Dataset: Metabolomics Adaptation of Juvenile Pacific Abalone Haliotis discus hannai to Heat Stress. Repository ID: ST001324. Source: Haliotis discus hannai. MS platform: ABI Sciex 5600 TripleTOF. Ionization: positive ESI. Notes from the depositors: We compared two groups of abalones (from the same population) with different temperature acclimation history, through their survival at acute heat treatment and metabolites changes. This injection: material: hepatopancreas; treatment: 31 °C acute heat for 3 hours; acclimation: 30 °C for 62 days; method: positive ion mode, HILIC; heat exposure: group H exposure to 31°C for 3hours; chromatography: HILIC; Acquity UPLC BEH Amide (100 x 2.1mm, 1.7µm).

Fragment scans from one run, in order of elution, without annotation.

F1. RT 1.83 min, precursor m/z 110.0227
strong (>30%): 42.0382 53.0061 55.0231 56.0609 65.0444 66.0375 67.0462 69.0505 82.0554 83.0667 95.0426
medium (5-30%): 41.0437 54.0166 67.8935 68.0534 78.0351 92.0526

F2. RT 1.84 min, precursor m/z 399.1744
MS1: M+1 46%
strong (>30%): 90.0574 93.0720 97.0644 101.0615 109.0965 112.0533 120.0820 126.0570 127.0339 128.1052 130.0674 134.0821 157.1003 164.1147 168.0699 173.0654 179.0900 184.1062 192.1061 198.0964 203.1380 210.1575 216.0923 227.1454 230.1308 231.1103 235.1030 237.1198 251.1420 261.1065 264.1193 272.2309 281.1458 315.1305 345.1416 363.1599

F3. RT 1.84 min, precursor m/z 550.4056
strong (>30%): 522.3730
medium (5-30%): 236.1492 504.3621

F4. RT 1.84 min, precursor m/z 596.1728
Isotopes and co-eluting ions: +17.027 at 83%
strong (>30%): 550.2372
medium (5-30%): 198.0826 236.1514 351.1907 369.1535 401.1794 413.2736 441.1592 448.2029 450.1328 477.2242 478.2009 490.3103 492.1822 494.2075 495.1483 496.1964 501.1262 502.9240 507.2507 512.2159 521.2109 523.1280 532.3865 535.2404 550.4020 550.5273 551.2661 552.2465 553.1384 561.2819 566.1464 568.1711 578.2136 579.2480 581.1199

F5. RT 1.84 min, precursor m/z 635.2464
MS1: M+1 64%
strong (>30%): 315.1230 495.1389 596.1858 596.3334
medium (5-30%): 225.1441 313.1753 365.0181 473.1623 482.1393 491.1165 492.2819 497.2111 500.1357 501.2363 504.2737 511.9042 513.1704 515.2002 516.1001 519.2238 523.1344 523.3755 526.1568 529.4401 541.1639 553.2211 559.1699 563.1879 575.1967 579.2007 589.1556 591.2518 593.2250 599.2710 617.2717 633.1675

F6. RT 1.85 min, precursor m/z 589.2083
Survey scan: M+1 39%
strong (>30%): 589.2001
weak (<5%): 513.1929 529.1816 545.1990

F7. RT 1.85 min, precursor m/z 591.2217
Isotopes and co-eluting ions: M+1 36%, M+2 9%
strong (>30%): 591.2178
medium (5-30%): 589.2036
weak (<5%): 515.1972 531.1974 547.2319

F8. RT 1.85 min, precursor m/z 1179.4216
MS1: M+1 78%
strong (>30%): 589.2104 591.2178 854.5544
medium (5-30%): 590.2000 1179.4080
weak (<5%): 184.0815 587.2132 588.2250

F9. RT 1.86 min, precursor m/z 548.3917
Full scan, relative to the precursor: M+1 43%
strong (>30%): 236.1536 520.3581
medium (5-30%): 502.3382 530.3751
weak (<5%): 344.2182

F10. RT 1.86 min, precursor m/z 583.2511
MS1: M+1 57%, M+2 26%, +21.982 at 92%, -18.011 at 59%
strong (>30%): 269.1261 341.1201 548.3930 583.2426
medium (5-30%): 227.1179 236.1493 241.1378 242.1382 243.1495 313.1182 422.2002 530.3816 537.2386 548.2515 550.2440 551.2432 565.2408
weak (<5%): 268.3083 281.0846 287.1316 297.1130 300.1875 342.1798 344.2052 394.9890 404.1912 406.1741 430.1692 432.1855 493.2148 510.2175 522.1933 534.2560 538.2064 566.2369 568.2349

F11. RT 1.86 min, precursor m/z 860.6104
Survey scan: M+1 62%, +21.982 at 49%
strong (>30%): 184.0720 834.5847 860.6078

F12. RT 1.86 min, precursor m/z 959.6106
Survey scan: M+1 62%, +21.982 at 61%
strong (>30%): 806.5568 862.6207
medium (5-30%): 184.0720
weak (<5%): 488.3024 522.1997 523.3531 532.9868 567.2606 601.8436 605.8527 606.4305 618.3163 633.6770 804.2916 804.5267 805.0370 805.4119 805.5435 806.2455 806.7763 807.4510 808.0581 808.1740 808.5655 809.0251 809.4568 834.6091 835.8518 845.6103 852.5673 859.7794 861.6057 862.1296 862.4391 863.0872 866.1448

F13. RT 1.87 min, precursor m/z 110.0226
strong (>30%): 40.0319 43.0593 53.0082 54.0125 55.0210 56.0525 64.9741 66.0352 67.0428 68.0661 78.0363 80.0540 81.0516 82.0529 83.0641 93.0571 94.0711 95.0454

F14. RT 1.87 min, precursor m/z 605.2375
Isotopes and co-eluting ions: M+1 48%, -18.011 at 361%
strong (>30%): 457.2866 501.2174 529.2138 544.3527
medium (5-30%): 111.1167 204.1005 213.1730 215.1225 221.0576 313.1206 337.1012 441.2891 451.9683 452.1655 485.1772 488.2371 499.1871 500.2018 502.1932 518.1837 527.2050 528.2186 531.1454 533.2170 542.2007 545.2153 545.3367 546.2460 549.2092 555.1762 561.1155 561.2553 569.2100 577.1902 587.2505 603.3613

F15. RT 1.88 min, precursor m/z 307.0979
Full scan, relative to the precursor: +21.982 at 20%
strong (>30%): 154.0557
medium (5-30%): 58.0682
weak (<5%): 127.0355

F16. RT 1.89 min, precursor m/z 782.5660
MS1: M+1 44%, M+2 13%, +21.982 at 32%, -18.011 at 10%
strong (>30%): 184.0757 780.5417 782.5571

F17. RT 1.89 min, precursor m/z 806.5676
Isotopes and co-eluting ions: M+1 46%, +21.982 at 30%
strong (>30%): 184.0738 806.5606
medium (5-30%): 782.5571

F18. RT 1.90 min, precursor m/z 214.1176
strong (>30%): 58.0703 154.0556
medium (5-30%): 100.0835 127.0417 141.0433
weak (<5%): 43.0565 44.0516 46.0682 59.0813 60.0890 61.0162 67.0589 69.0750 70.0630 72.0542 73.0873 77.0476 82.0554 84.0712 84.9950 91.0576 92.0526 93.0774 95.0399 97.0685 99.0528 101.0629 112.0979 124.0424 125.0633 128.0400 138.0206 142.0096 150.1098 168.1409 169.0405

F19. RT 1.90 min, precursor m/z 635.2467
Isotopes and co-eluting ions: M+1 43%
strong (>30%): 500.3869 635.2410
medium (5-30%): 236.1469 482.3797

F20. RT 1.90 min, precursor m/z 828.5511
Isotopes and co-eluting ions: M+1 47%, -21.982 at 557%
strong (>30%): 184.0756 828.5421
medium (5-30%): 826.5208
weak (<5%): 769.4625

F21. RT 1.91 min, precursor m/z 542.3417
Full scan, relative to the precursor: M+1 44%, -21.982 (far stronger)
strong (>30%): 455.2662
medium (5-30%): 89.0626 357.2072 424.2669 439.2867 524.3691
weak (<5%): 86.0593 101.0601 124.0533 133.0896 149.0699 154.0522 158.0545 159.1145 171.1150 172.1072 268.1631 283.0408 297.1879 327.2079 328.1974 362.2257 365.1521 367.2093 369.1804 373.1031 377.1257 380.0075 381.1945 383.2055 388.2367 389.1759 414.2367 483.2535 495.2637 509.0750

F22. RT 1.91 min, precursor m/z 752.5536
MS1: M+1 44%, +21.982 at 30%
strong (>30%): 184.0756 361.2715 392.2898 752.5493
medium (5-30%): 44.0516 79.0538 359.2657 360.2626 362.2765 389.2951 393.3008 394.3047 439.2779 455.2782 542.3313 542.4426 609.5138 611.5103 734.3763
weak (<5%): 67.0462 125.0005 137.1322 169.0916 171.1039 185.1295 189.1646 203.1719 294.3000 307.2795 330.2781 359.9453 364.2451 453.3403 466.3063 484.2951 599.2363

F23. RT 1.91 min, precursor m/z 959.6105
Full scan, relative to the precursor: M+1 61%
strong (>30%): 806.5521 860.5864
medium (5-30%): 184.0756 804.5540
weak (<5%): 806.3047 807.5502

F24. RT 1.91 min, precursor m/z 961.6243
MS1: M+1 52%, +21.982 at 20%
strong (>30%): 806.5760 808.5648
medium (5-30%): 184.0699
weak (<5%): 802.5184 807.5741 820.5404

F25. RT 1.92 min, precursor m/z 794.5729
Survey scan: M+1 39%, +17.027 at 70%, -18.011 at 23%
strong (>30%): 184.0738 794.5649

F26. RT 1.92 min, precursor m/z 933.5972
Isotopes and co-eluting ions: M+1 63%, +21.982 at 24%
strong (>30%): 780.5495 862.6121
medium (5-30%): 184.0757
weak (<5%): 782.5569

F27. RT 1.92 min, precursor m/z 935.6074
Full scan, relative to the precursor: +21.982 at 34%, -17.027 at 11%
strong (>30%): 780.5416 782.5609
medium (5-30%): 184.0757
weak (<5%): 781.5667 935.6155

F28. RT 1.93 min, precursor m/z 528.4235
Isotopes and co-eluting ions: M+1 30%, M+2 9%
strong (>30%): 520.3547
medium (5-30%): 236.1470 502.3474
weak (<5%): 510.4110

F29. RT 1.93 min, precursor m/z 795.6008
strong (>30%): 184.0738
medium (5-30%): 185.0742

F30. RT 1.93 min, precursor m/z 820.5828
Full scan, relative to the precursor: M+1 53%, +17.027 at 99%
strong (>30%): 184.0738 795.5872 820.5811
weak (<5%): 185.0780 761.4383
